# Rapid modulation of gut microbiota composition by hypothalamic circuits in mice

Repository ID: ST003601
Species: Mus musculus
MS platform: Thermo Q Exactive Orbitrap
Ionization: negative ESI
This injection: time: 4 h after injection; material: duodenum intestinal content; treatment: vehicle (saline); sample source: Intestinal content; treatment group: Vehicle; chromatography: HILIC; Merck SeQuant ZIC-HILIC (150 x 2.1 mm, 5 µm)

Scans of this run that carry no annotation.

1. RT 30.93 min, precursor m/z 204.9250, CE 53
strong (>30%): 61.988
medium (5-30%): 53.226 58.091 80.569 84.234 91.991 143.382

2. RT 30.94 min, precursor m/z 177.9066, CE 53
strong (>30%): 61.988
medium (5-30%): 91.990 118.016 134.160

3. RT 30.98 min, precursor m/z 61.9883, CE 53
strong (>30%): 61.988

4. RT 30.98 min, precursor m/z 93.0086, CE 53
strong (>30%): 65.015 93.010
medium (5-30%): 64.007 65.999

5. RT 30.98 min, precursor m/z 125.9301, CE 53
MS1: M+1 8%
strong (>30%): 81.624 91.992 93.344 102.383 119.330 125.930

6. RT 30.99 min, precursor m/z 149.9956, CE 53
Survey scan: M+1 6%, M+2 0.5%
strong (>30%): 91.992 92.929 108.021 123.041 135.887

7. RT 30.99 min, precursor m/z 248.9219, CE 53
strong (>30%): 61.988 91.993 99.927 202.932

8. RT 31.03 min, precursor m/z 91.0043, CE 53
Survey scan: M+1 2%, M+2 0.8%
strong (>30%): 52.050 53.972 53.977 54.923 61.047 63.897 65.067 65.087 66.986 67.021 80.913

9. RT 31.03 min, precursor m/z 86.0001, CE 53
strong (>30%): 86.000
medium (5-30%): 66.198 78.595
weak (<5%): 54.485 58.946 59.601 68.221

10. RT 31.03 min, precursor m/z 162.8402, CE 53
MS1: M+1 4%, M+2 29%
strong (>30%): 61.988 162.840
weak (<5%): 74.395 80.539 91.992 138.272

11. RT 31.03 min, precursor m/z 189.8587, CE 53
strong (>30%): 61.988 143.867
medium (5-30%): 91.992 161.877 163.016

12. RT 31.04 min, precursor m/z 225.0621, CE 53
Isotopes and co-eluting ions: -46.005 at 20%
strong (>30%): 50.293 54.572 59.715 61.988 64.062 66.370 82.431 84.849 91.493 92.419 216.747

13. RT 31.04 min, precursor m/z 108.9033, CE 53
strong (>30%): 51.007 84.058 91.989 91.994

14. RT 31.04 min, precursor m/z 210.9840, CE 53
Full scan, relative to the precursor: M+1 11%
strong (>30%): 51.067 52.028 68.014 68.996 91.988 91.994 105.991 128.082 174.983 178.042 189.217

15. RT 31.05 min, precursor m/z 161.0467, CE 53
strong (>30%): 56.931 91.993 94.968

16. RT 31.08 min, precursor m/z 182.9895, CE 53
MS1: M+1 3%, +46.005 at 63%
strong (>30%): 68.996
medium (5-30%): 112.987

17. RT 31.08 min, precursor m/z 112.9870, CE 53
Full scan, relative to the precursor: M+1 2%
strong (>30%): 68.996
weak (<5%): 112.987

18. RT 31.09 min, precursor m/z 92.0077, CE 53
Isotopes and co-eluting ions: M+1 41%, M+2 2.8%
strong (>30%): 76.122 86.016 86.717

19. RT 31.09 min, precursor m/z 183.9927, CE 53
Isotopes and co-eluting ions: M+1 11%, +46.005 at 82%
strong (>30%): 68.996 69.999
medium (5-30%): 112.987 113.990

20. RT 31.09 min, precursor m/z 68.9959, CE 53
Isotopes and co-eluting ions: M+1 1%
strong (>30%): 52.220 60.048 67.005

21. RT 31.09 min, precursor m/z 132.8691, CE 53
strong (>30%): 68.996 132.869
medium (5-30%): 71.014 91.991 101.102 112.987 115.005

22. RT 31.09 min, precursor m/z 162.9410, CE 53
strong (>30%): 61.988
medium (5-30%): 91.992
weak (<5%): 88.957

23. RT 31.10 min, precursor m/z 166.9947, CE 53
strong (>30%): 68.996 91.991
medium (5-30%): 66.963 81.883

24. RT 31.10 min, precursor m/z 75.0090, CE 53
strong (>30%): 75.009
medium (5-30%): 58.838 59.762

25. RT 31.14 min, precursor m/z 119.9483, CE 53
strong (>30%): 61.988

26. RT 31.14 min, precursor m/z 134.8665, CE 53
strong (>30%): 134.867
medium (5-30%): 65.014 91.990 92.027 99.927 130.103

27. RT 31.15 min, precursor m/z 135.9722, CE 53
strong (>30%): 61.988
medium (5-30%): 91.991 124.141 135.972

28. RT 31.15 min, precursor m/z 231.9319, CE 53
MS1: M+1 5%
strong (>30%): 61.988
medium (5-30%): 59.058 91.990 99.927 148.949 201.822

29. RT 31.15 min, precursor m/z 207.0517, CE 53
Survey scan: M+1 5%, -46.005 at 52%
strong (>30%): 61.988
medium (5-30%): 57.708 58.190

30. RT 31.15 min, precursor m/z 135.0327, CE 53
strong (>30%): 65.015 92.026 99.927 135.033

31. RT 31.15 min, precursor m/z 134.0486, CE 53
strong (>30%): 107.038 134.048
medium (5-30%): 50.502 59.498 59.597 95.770 97.810

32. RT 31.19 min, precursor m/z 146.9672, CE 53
strong (>30%): 61.988

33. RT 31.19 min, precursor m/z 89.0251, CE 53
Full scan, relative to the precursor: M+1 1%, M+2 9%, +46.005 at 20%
strong (>30%): 89.025
medium (5-30%): 55.076 58.735 62.080 63.619 78.671

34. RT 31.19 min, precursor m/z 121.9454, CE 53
strong (>30%): 61.988
weak (<5%): 99.390 113.395

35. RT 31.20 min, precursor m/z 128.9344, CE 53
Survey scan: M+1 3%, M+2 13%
strong (>30%): 84.944
medium (5-30%): 50.823 58.560 61.486 73.874 110.458

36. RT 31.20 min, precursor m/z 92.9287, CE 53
strong (>30%): 64.007 65.014 65.999 92.929

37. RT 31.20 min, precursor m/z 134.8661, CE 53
strong (>30%): 134.867
medium (5-30%): 65.015 92.026 93.062 99.927

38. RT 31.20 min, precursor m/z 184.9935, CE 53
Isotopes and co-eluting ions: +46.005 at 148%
strong (>30%): 68.996
medium (5-30%): 80.681 89.319 91.992 108.916

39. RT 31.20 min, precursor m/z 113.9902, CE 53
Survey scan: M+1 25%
strong (>30%): 68.996 69.999 96.764
medium (5-30%): 53.293 55.986 77.535

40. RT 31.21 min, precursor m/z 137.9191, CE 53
strong (>30%): 61.988
medium (5-30%): 63.992 64.065 64.118 66.761 77.454 81.763

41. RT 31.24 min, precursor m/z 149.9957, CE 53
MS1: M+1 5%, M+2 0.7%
strong (>30%): 106.006 149.996
medium (5-30%): 55.985 90.975 91.990 123.117

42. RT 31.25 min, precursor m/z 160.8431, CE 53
strong (>30%): 160.843
medium (5-30%): 75.448 138.051

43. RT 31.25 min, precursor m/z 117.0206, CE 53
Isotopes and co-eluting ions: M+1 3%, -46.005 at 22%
strong (>30%): 73.030 99.927
medium (5-30%): 68.129 86.735 117.021

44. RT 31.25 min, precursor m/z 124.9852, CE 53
strong (>30%): 61.988
medium (5-30%): 96.961
weak (<5%): 91.482

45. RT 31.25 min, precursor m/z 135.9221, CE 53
strong (>30%): 61.988
medium (5-30%): 65.999 69.756 85.294 97.775 106.702
weak (<5%): 64.808 67.865 108.302

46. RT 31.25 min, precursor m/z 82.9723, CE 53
strong (>30%): 53.509 55.005 63.773 75.717 80.025

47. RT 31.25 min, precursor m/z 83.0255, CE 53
strong (>30%): 83.026
medium (5-30%): 59.568

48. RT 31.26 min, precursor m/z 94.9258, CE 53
strong (>30%): 66.561 91.990 94.926
medium (5-30%): 74.345 91.995

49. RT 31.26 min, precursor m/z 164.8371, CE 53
strong (>30%): 54.269 61.988 91.990 98.447 164.838
medium (5-30%): 51.673

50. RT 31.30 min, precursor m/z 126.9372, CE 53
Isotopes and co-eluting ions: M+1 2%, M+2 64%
strong (>30%): 82.947
medium (5-30%): 66.585 74.621 85.265 89.917 98.328

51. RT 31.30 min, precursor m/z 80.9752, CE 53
strong (>30%): 55.701 66.299 71.178 73.026
